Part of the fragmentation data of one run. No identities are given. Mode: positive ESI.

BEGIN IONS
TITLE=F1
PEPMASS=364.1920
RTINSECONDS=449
138.023 11
149.024 19
163.118 8
164.087 17
193.119 14
201.091 9
206.130 14
213.136 9
240.129 9
240.168 13
261.159 17
262.194 16
301.235 10
304.192 20
304.206 100
305.212 32
313.142 13
323.176 17
324.151 10
324.170 14
342.192 21
348.211 18
END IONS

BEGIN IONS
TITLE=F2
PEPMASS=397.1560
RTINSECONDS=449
110.034 20
110.044 4
123.039 9
123.047 7
130.048 4
154.127 2
207.097 3
209.073 3
209.085 2
209.095 2
210.084 12
211.094 3
253.158 2
270.036 2
273.087 2
293.161 4
331.191 3
356.169 6
356.182 3
356.218 2
357.164 3
357.203 100
END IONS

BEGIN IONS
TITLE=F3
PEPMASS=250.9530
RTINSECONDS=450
71.089 10
93.078 25
98.983 50
119.088 15
120.081 11
122.062 12
135.019 16
150.054 11
158.094 11
159.113 8
164.109 12
168.099 8
191.082 12
191.089 14
196.057 64
196.070 100
222.143 10
224.096 45
224.149 13
234.113 11
236.150 13
237.154 21
END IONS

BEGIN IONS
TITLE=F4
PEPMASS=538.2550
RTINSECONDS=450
112.111 49
144.073 58
193.059 36
208.173 35
237.237 38
265.104 49
278.227 48
286.173 36
293.140 100
298.282 56
314.176 49
325.180 41
347.140 75
348.139 43
377.119 41
418.202 58
444.039 41
452.236 41
478.252 40
481.143 74
509.262 68
509.761 83
END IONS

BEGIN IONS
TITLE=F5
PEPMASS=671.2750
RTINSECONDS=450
197.045 7
227.059 6
354.156 6
355.172 6
380.220 10
423.153 6
431.273 8
432.326 6
441.005 6
451.221 6
475.185 7
500.281 6
560.253 6
567.321 7
581.865 7
589.064 7
592.366 7
619.842 7
627.319 9
636.440 10
647.285 7
671.276 100
END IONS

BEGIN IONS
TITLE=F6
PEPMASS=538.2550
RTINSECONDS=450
112.113 100
135.120 51
144.079 31
149.023 80
158.070 33
230.155 36
265.107 84
266.106 31
275.130 59
305.103 36
323.085 41
340.177 39
348.173 40
351.157 36
379.161 38
466.193 46
481.148 40
488.232 45
509.263 44
521.285 97
529.275 98
529.293 76
END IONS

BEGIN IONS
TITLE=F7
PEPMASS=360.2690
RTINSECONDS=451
100.117 3
179.118 100
180.123 11
196.140 6
196.147 15
197.153 4
238.190 2
278.216 4
278.227 13
343.198 3
END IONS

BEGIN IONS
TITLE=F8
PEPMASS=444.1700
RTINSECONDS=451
131.097 37
132.028 27
139.091 52
163.099 31
205.142 31
221.149 26
225.167 28
268.134 39
301.108 38
318.241 60
321.106 34
324.266 36
341.210 26
350.165 46
370.247 27
381.001 34
386.169 100
400.141 35
401.288 41
410.701 29
416.111 40
429.984 32
END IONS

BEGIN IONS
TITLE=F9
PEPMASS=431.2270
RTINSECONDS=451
111.080 43
121.041 42
145.067 33
183.119 57
185.093 43
189.128 33
220.104 39
221.043 50
248.122 37
248.228 45
295.168 83
306.162 37
306.171 56
316.188 32
317.185 52
320.142 84
327.098 70
350.125 42
359.150 100
367.130 46
388.343 38
413.226 42
END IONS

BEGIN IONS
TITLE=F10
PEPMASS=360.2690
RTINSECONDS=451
123.064 5
139.075 3
151.125 9
178.133 2
179.119 100
180.125 6
189.115 3
196.143 10
196.155 3
217.104 2
278.218 10
278.232 11
278.856 3
279.225 3
END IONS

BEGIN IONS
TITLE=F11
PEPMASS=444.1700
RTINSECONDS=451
72.043 28
112.116 77
135.085 37
155.124 27
169.026 31
207.129 39
220.127 36
224.160 39
230.179 26
283.090 26
290.148 24
311.092 49
318.170 25
355.138 59
363.065 78
363.147 24
368.198 45
369.192 34
371.270 23
388.177 41
403.157 28
403.218 100
END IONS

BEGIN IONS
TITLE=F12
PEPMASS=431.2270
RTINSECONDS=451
89.061 34
105.080 90
114.095 65
148.092 49
164.110 36
165.048 34
235.137 27
248.129 44
267.128 29
288.131 32
307.173 37
331.170 31
332.160 44
341.133 31
359.146 100
371.196 55
373.172 28
401.746 38
413.249 31
414.118 27
429.167 31
431.226 82
END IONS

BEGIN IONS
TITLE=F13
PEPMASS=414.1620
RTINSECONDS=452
107.056 22
176.095 29
182.087 21
226.084 26
233.078 23
234.098 33
245.081 46
248.133 24
255.183 36
259.077 21
259.096 50
289.064 29
290.155 27
315.170 31
333.113 31
333.140 30
356.092 20
372.193 30
373.140 20
373.208 100
397.265 21
414.156 24
END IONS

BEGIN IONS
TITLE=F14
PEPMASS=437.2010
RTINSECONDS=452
146.980 19
150.092 15
155.800 19
156.099 17
209.088 16
220.192 25
225.206 21
267.162 21
275.210 18
313.167 12
319.071 12
337.142 100
339.128 13
351.122 15
356.137 21
360.198 13
391.223 18
392.216 20
397.168 30
397.220 14
398.031 12
403.214 30
END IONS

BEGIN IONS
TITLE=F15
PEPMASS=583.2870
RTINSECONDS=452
151.087 29
242.038 27
336.167 26
342.150 28
392.153 35
395.200 40
395.218 29
396.266 40
409.222 96
423.206 45
435.110 29
483.124 100
484.224 48
498.167 27
513.161 48
527.700 52
538.278 29
539.297 45
540.277 36
543.132 27
543.147 58
544.155 41
END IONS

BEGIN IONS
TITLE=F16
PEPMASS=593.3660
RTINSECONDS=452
55.057 88
93.069 47
130.073 49
134.069 58
213.114 58
239.177 46
275.194 44
280.136 51
339.120 67
373.185 54
377.209 72
380.170 51
381.094 75
411.141 100
428.120 88
445.198 47
481.089 60
483.089 54
492.098 61
493.709 47
518.200 79
553.153 58
END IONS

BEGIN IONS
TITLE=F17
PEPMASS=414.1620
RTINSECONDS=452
139.096 25
141.052 19
150.065 29
205.066 16
211.158 24
243.141 16
244.026 16
255.178 22
259.088 15
259.099 39
275.202 17
287.216 23
301.080 20
330.179 16
332.159 28
333.096 46
333.111 100
333.126 28
333.201 22
373.196 68
396.196 27
397.093 28
END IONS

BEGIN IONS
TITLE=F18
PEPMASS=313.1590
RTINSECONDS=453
131.087 8
133.105 6
149.042 15
155.088 6
157.102 11
162.102 19
167.999 6
171.194 6
188.146 7
188.907 8
219.179 8
227.057 7
231.106 100
231.115 78
232.122 21
239.103 6
249.150 6
268.215 7
272.171 9
272.244 9
296.133 11
300.179 7
END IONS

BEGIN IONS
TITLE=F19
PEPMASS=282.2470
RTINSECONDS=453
95.087 35
108.088 13
109.100 20
139.074 14
155.091 27
156.067 13
165.171 16
171.114 21
181.942 15
183.125 22
183.205 13
192.106 21
197.102 29
197.119 13
200.198 100
200.207 76
200.217 22
210.108 69
222.133 19
227.111 28
238.038 20
239.182 16
END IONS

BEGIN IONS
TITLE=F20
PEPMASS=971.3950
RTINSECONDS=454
339.121 9
590.439 1
655.248 11
656.245 1
656.265 1
657.227 1
691.523 1
737.207 1
834.890 1
971.384 100
END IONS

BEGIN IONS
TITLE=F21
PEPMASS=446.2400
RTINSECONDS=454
118.041 13
124.079 8
125.099 9
126.098 9
146.066 7
146.076 8
160.046 21
160.055 40
161.056 9
162.047 7
236.103 8
258.161 21
260.141 100
261.147 14
298.168 11
299.170 8
316.168 61
317.163 8
318.203 8
428.193 8
429.272 8
446.246 17
END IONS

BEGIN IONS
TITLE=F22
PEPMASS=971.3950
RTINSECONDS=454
339.119 7
339.136 1
340.130 1
555.209 1
655.259 12
656.246 3
656.281 1
671.222 1
701.218 1
825.022 1
874.314 1
930.402 1
971.384 100
END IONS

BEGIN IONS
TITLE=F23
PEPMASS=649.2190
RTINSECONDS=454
133.084 8
205.120 8
213.043 8
271.137 12
299.103 11
301.142 9
330.164 11
338.240 14
339.190 11
354.268 13
357.181 10
385.175 8
436.135 11
454.225 8
474.230 16
494.276 18
571.611 18
580.298 11
620.361 9
622.820 9
631.374 22
649.219 100
END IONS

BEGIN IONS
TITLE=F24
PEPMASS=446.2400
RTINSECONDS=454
107.059 21
146.070 13
160.052 100
160.065 17
162.069 12
178.165 12
207.070 13
223.176 15
258.163 45
260.139 96
260.150 49
261.149 34
282.125 13
288.162 15
298.165 14
316.167 33
336.220 15
340.249 16
365.120 13
366.074 16
405.226 34
428.253 25
END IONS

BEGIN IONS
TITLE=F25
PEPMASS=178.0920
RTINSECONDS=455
55.050 6
68.045 6
68.052 34
78.954 8
91.057 11
95.088 5
96.049 100
96.958 8
115.051 8
119.090 12
138.045 6
139.060 10
152.061 8
153.060 6
164.064 8
END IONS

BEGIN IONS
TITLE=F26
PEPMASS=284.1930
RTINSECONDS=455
57.074 4
79.052 13
81.068 4
83.085 13
93.073 8
97.102 6
100.079 5
100.113 16
107.082 14
107.090 24
108.085 5
124.113 59
125.095 25
149.038 6
152.107 100
153.100 5
203.115 5
203.128 5
224.206 5
229.133 5
242.107 4
267.181 5
END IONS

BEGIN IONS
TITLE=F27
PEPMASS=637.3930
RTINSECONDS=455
89.058 41
197.087 100
197.097 39
201.116 87
265.133 42
266.196 37
295.183 43
321.196 61
344.266 39
375.182 87
389.187 60
419.201 41
433.188 41
460.205 60
471.163 51
518.214 38
537.100 43
554.343 53
562.100 92
581.189 66
619.332 43
620.234 39
END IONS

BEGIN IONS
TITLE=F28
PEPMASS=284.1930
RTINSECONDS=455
79.054 5
79.061 9
83.087 19
92.055 7
93.068 4
93.073 3
97.101 13
100.109 7
100.118 12
101.119 4
101.124 3
107.086 31
124.113 79
125.096 22
125.113 5
135.082 4
152.108 100
153.112 8
224.206 3
243.146 4
250.806 4
266.190 4
END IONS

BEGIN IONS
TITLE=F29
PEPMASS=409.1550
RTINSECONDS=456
105.037 16
192.100 10
197.088 14
214.182 17
219.139 11
224.178 12
229.138 11
246.101 15
268.218 9
296.262 14
309.194 10
321.181 11
341.100 10
368.182 33
368.211 11
369.154 12
369.204 100
373.197 39
381.158 12
392.174 10
392.185 12
392.214 10
END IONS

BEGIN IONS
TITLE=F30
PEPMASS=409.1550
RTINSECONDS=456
137.140 18
142.085 10
156.117 9
180.146 7
183.168 7
207.099 8
225.135 11
243.118 7
254.225 13
264.109 12
274.278 7
283.123 8
305.160 6
322.170 8
325.138 6
335.175 7
369.171 16
369.205 100
373.197 59
373.219 7
381.148 11
392.297 9
END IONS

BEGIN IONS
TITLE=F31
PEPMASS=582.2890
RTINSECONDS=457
145.066 9
157.068 22
161.105 13
234.061 12
240.183 12
253.119 13
258.160 10
283.137 11
317.070 21
317.187 13
352.188 11
411.222 13
421.257 10
440.270 14
456.355 10
458.761 10
508.802 12
536.787 10
554.277 10
555.828 12
560.333 10
582.295 100
END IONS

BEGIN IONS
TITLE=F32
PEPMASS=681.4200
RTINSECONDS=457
117.958 44
131.089 38
133.073 35
231.077 45
312.270 73
358.160 35
379.693 34
380.211 34
398.270 56
412.188 42
419.118 34
447.121 52
476.310 86
483.186 61
484.198 100
499.292 56
503.418 46
511.326 54
514.607 51
533.282 34
593.160 39
638.279 41
END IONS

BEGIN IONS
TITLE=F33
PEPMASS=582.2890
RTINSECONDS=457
171.117 36
172.051 59
229.052 34
265.122 63
267.053 33
281.173 34
316.156 40
355.145 37
397.197 36
407.097 40
409.099 51
444.073 55
458.239 59
459.548 53
463.327 64
482.738 45
485.293 34
485.718 55
539.402 37
543.281 37
574.294 100
574.316 34
END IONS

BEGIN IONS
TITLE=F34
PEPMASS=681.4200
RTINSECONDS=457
132.845 23
133.082 26
147.070 68
189.057 24
307.138 23
353.196 23
368.170 35
369.238 100
397.167 32
415.996 24
449.221 27
455.180 74
510.302 32
516.205 26
524.255 24
538.142 26
584.215 29
590.341 25
590.793 25
594.162 26
627.333 24
640.912 40
END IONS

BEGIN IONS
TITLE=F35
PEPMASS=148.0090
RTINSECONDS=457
65.036 4
73.009 4
75.025 4
75.031 9
76.022 12
77.036 5
81.069 5
91.054 5
102.032 94
102.038 100
102.043 37
102.050 13
103.037 4
103.043 4
103.052 14
103.059 5
117.055 4
130.028 71
131.036 5
131.065 4
133.049 25
133.064 15
END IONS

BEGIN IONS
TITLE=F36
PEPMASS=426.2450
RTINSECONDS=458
131.086 35
152.115 34
157.068 37
202.045 39
209.101 62
224.098 41
229.193 42
237.083 35
240.106 37
277.145 37
282.690 35
291.179 34
320.150 38
343.124 32
343.211 44
344.186 34
363.147 32
364.188 37
366.214 32
385.097 56
385.242 48
386.183 100
END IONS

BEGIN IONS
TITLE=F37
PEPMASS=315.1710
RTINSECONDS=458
81.071 18
84.091 12
92.063 13
105.069 13
107.087 24
123.060 13
135.117 24
136.065 12
140.114 22
145.111 12
163.110 72
188.133 16
204.194 23
210.104 23
226.159 12
233.128 100
251.186 13
268.166 14
274.069 14
274.229 19
279.192 18
287.203 17
END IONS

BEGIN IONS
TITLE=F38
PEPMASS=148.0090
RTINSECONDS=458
65.039 8
75.017 3
81.035 4
91.051 2
91.061 5
92.060 2
93.056 2
102.034 100
103.046 2
103.055 6
105.127 2
120.043 10
130.029 47
130.037 18
130.062 2
130.077 4
131.059 6
END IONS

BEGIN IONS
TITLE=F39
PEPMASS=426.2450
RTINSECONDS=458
81.074 45
112.110 82
139.048 49
172.078 82
194.106 53
196.128 47
219.143 55
228.951 49
237.090 47
240.117 45
245.041 45
257.193 91
290.042 84
306.210 69
319.142 49
324.133 58
325.106 65
327.157 47
330.138 45
344.190 100
346.315 65
371.177 75
END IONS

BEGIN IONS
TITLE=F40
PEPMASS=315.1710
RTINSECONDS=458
91.059 19
98.099 49
131.084 16
142.166 43
143.087 22
189.090 30
189.098 17
191.113 31
202.157 29
205.100 17
216.068 16
217.100 29
227.155 35
233.113 31
233.129 49
233.141 100
234.128 28
269.190 26
297.181 16
298.251 37
300.069 20
301.190 26
END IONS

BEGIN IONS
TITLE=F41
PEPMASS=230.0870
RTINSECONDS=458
87.027 2
102.035 6
105.072 4
106.051 3
120.048 3
123.013 2
130.029 100
130.069 11
131.033 3
131.045 11
132.100 3
142.954 2
143.091 3
148.032 5
148.042 16
148.075 24
148.084 10
149.039 3
149.048 4
160.081 3
171.074 3
181.062 3
END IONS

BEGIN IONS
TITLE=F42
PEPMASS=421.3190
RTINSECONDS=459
107.087 42
119.086 21
121.101 33
145.100 22
149.131 38
149.142 38
159.123 33
173.129 39
175.147 36
175.159 34
177.166 37
189.163 65
201.167 100
203.181 38
217.167 35
219.220 37
227.181 40
229.197 24
243.179 27
281.242 24
337.306 24
403.341 23
END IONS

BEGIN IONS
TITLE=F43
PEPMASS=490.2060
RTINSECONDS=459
100.117 25
114.094 28
121.108 39
122.056 21
125.096 26
161.129 26
187.156 31
244.178 25
247.064 21
278.143 100
323.112 38
328.213 31
349.116 21
366.349 21
369.221 36
404.117 21
405.230 26
406.191 33
406.285 40
432.256 21
449.223 24
490.209 35
END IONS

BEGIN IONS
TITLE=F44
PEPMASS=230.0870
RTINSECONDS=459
55.059 5
75.022 4
81.069 6
91.053 8
102.035 18
105.073 6
110.004 3
117.064 6
124.090 4
130.028 100
130.060 8
130.065 25
130.902 3
131.045 7
131.089 4
143.088 6
148.044 61
148.080 56
149.047 4
149.079 13
160.090 3
228.078 3
END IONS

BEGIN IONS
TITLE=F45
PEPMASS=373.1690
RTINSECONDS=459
95.087 23
133.104 17
135.104 25
159.117 17
164.104 17
172.125 18
191.112 17
197.115 25
215.036 28
232.135 23
233.137 31
241.086 17
243.174 33
264.185 17
285.083 28
300.136 21
315.163 26
326.212 27
328.130 24
333.171 44
343.077 100
345.228 21
END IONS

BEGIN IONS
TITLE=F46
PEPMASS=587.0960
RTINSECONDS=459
149.025 22
193.052 42
207.063 53
207.071 44
215.031 100
229.044 77
229.064 30
233.887 15
247.152 22
265.107 19
274.113 18
355.113 24
384.148 23
390.213 20
413.083 20
478.781 23
491.314 47
502.394 22
505.367 26
553.313 17
568.331 62
569.197 16
END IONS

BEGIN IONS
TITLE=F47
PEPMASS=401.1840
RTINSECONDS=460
97.103 19
113.010 21
125.097 35
155.075 19
157.092 60
167.095 24
229.081 25
237.104 19
240.078 20
295.196 32
297.169 24
301.189 18
319.228 20
320.272 23
326.225 22
355.205 28
355.219 60
360.214 21
361.158 23
361.205 38
373.186 19
401.178 100
END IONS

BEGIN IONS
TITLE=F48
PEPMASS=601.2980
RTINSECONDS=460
100.118 15
101.063 12
118.089 8
126.059 6
130.072 9
207.054 8
207.069 16
228.137 7
229.046 100
238.179 7
255.177 15
360.305 14
371.655 6
372.217 7
402.189 10
403.153 11
481.206 8
518.780 10
520.067 7
521.231 7
552.780 7
565.190 7
END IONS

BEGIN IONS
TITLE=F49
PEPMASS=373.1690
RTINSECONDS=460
97.042 30
105.032 25
121.030 45
197.127 35
202.089 34
204.104 25
205.072 35
230.092 53
248.164 45
249.154 48
249.179 79
273.048 29
275.125 25
289.705 25
310.233 31
328.212 57
332.190 26
332.202 27
332.844 30
343.083 100
356.193 30
356.296 25
END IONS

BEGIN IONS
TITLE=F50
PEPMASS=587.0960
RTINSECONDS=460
135.084 15
159.068 18
165.106 26
183.104 22
201.117 15
215.029 73
216.037 20
226.136 17
229.048 100
231.060 60
253.232 16
277.076 30
315.213 16
399.111 33
400.200 16
421.091 22
426.716 17
448.249 16
471.361 28
474.102 21
482.888 18
570.116 18
END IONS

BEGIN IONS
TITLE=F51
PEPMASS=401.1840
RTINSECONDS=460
121.068 22
127.115 35
159.125 89
171.106 20
176.137 20
202.986 20
209.112 23
239.143 19
255.072 24
261.126 39
277.188 33
301.221 29
301.235 20
302.148 20
315.253 47
341.153 24
355.205 59
360.191 37
361.136 35
361.168 22
361.202 39
401.185 100
END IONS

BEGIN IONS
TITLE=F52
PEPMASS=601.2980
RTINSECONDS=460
101.056 23
107.054 21
128.078 20
171.002 19
177.094 12
207.056 18
207.069 40
229.042 45
229.050 100
230.048 26
250.039 13
355.100 13
369.172 13
413.129 38
414.139 12
425.735 26
465.254 31
539.422 13
540.221 12
542.678 15
572.790 17
583.309 22
END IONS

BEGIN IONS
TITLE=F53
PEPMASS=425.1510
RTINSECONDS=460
112.108 33
123.069 19
134.018 28
170.114 18
197.044 18
198.044 18
229.052 18
248.246 30
264.095 20
265.107 17
276.132 21
297.769 35
317.197 20
323.217 20
339.198 23
352.148 30
352.197 17
380.260 28
381.261 100
384.130 20
385.141 25
409.246 36
END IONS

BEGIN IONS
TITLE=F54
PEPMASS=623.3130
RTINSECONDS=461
133.082 69
187.118 86
207.063 74
207.090 38
213.078 41
274.151 37
275.158 40
330.673 42
395.078 52
433.205 38
434.664 38
437.225 52
476.749 44
481.274 50
482.271 48
518.710 73
519.273 38
581.348 64
592.898 51
597.343 54
600.834 54
606.197 100
END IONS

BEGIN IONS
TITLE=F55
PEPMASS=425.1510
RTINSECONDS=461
107.975 51
129.024 26
145.103 28
180.105 22
201.119 46
201.174 45
220.117 21
222.137 21
252.070 20
255.072 20
269.066 27
279.220 28
303.070 35
307.159 56
351.138 38
357.206 20
365.226 21
379.155 26
381.260 100
382.259 30
385.262 20
393.154 27
END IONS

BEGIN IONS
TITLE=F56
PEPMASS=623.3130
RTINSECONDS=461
89.067 83
99.044 55
146.089 37
155.076 68
207.066 38
207.077 42
244.215 38
251.106 38
251.244 42
261.138 100
324.652 48
329.142 62
339.149 49
455.200 40
494.182 48
518.739 60
524.460 40
527.800 51
540.831 63
570.102 38
585.302 45
620.147 54
END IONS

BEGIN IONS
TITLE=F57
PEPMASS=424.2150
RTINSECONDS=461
89.058 4
119.100 7
149.027 5
173.058 6
184.984 3
247.096 4
281.200 4
319.042 5
326.226 4
335.160 3
338.210 12
343.247 7
355.171 4
368.176 4
375.295 4
379.243 4
380.259 100
381.259 5
383.217 4
389.225 4
396.225 6
415.278 3
END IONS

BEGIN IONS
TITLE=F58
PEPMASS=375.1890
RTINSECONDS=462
121.103 45
135.117 70
143.050 39
145.101 55
159.131 55
160.129 74
169.066 41
170.990 62
188.056 51
188.102 53
195.121 79
222.146 88
236.094 41
269.104 44
289.101 95
298.104 58
309.133 100
315.107 58
357.262 80
357.299 56
358.314 44
373.134 45
END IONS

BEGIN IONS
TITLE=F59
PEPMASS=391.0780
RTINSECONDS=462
133.088 6
166.025 10
191.109 6
237.061 7
243.038 14
245.040 7
251.132 9
253.048 55
253.058 100
254.070 19
265.148 8
271.052 9
280.135 10
281.048 13
281.058 17
285.091 12
288.037 6
289.123 17
310.232 6
313.075 74
314.061 10
314.093 9
END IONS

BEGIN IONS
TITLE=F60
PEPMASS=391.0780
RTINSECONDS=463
133.107 4
194.122 5
209.044 15
209.057 8
213.023 4
223.134 6
237.062 4
239.084 5
243.036 4
245.046 8
253.056 100
254.067 6
255.068 7
256.086 4
269.111 4
271.056 7
287.097 4
298.051 5
313.075 70
314.074 14
347.772 5
353.190 5
END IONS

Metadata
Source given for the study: cover crops
Preparation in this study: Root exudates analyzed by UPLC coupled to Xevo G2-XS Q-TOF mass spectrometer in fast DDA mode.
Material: root exudate
Data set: CoverCrop RootExudates LCMS/MS DDA
